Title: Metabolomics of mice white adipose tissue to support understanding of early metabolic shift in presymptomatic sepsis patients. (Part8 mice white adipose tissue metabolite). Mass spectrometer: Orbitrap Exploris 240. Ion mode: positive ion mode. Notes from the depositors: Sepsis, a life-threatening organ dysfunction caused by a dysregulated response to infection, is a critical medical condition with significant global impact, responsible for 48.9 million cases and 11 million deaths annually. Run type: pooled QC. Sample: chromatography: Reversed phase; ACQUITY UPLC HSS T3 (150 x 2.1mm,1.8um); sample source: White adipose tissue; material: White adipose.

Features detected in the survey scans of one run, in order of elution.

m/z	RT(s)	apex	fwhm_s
229.227	429	8.5e5	3
555.354	429	7.0e5	3
301.162	429	5.7e5	3
229.143	429	5.6e5	3
373.090	429	4.8e5	3
335.134	429	4.6e5	3
241.141	429	4.0e5	4
366.176	429	3.7e5	3
807.453	429	2.8e5	3
269.136	429	2.3e5	4
128.107	429	1.8e5	6
223.118	429	1.2e5	15
199.133	429	1.1e5	12
111.080	429	1.0e5	15
287.148	429	9.9e4	9
128.071	429	9.8e4	13
756.878	430	3.8e5	3
169.122	430	3.4e5	5
839.867	430	3.3e5	3
757.128	430	2.5e5	3
186.149	430	2.3e5	4
840.270	430	2.1e5	3
839.664	430	2.0e5	3
865.477	430	1.6e5	3
118.979	430	1.3e5	15
97.065	430	1.2e5	16
322.915	430	1.2e5	16
380.252	430	1.1e5	5
187.133	430	1.0e5	7
102.091	430	1.0e5	13
308.900	430	9.5e4	13
388.254	430	8.8e4	13
298.877	430	8.2e4	7
450.825	430	8.0e4	5
333.300	430	7.4e4	10
577.367	430	6.6e5	3
107.085	430	4.2e5	5
819.264	430	3.3e5	3
358.270	430	3.3e5	7
299.149	430	2.9e5	3
149.023	430	2.2e5	6
168.138	430	2.0e5	5
81.070	430	1.8e5	8
113.096	430	1.3e5	5
119.959	430	1.0e5	14
599.380	431	5.8e5	3
223.130	431	4.6e5	5
378.239	431	2.9e5	3
647.849	431	2.3e5	5
163.075	431	2.2e5	5
392.255	432	5.1e5	5
542.811	432	4.3e5	3
414.236	432	1.5e5	8
726.802	432	1.3e5	6
99.080	432	1.0e5	7
253.142	432	1.0e5	14
109.065	432	9.1e4	11
226.951	432	8.4e4	6
100.112	432	8.1e4	4
193.143	432	7.4e4	13
843.220	432	4.4e5	3
621.394	432	3.9e5	3
228.149	432	3.1e5	3
255.122	432	9.5e4	5
146.081	432	7.7e4	5
257.137	432	7.4e4	3
273.167	433	5.6e5	5
756.630	433	3.9e5	3
756.430	433	3.7e5	5
643.407	433	3.6e5	3
117.091	433	3.2e5	5
207.159	433	2.4e5	5
207.099	433	1.7e5	4
175.133	433	1.4e5	4
215.128	433	1.3e5	7
139.112	433	1.2e5	6
127.112	433	8.1e4	5
144.065	433	7.1e4	3
233.115	434	4.4e5	3
315.168	434	3.8e5	3
145.101	434	2.2e5	3
665.419	434	2.1e5	3
825.211	434	1.3e5	4
133.086	434	1.1e5	5
180.102	434	1.0e5	4
297.204	434	8.2e4	5
239.126	434	7.3e4	5
279.159	434	7.1e4	4
121.049	434	4.1e5	3
101.060	434	3.6e5	6
131.107	434	1.5e5	5
181.122	434	1.5e5	15
235.154	434	1.5e5	3
197.117	434	1.2e5	15
127.015	435	5.4e5	3
98.984	435	3.0e5	3
709.948	435	1.4e5	4
336.165	436	4.9e5	3
88.022	436	8.6e5	3
179.107	436	8.1e5	5
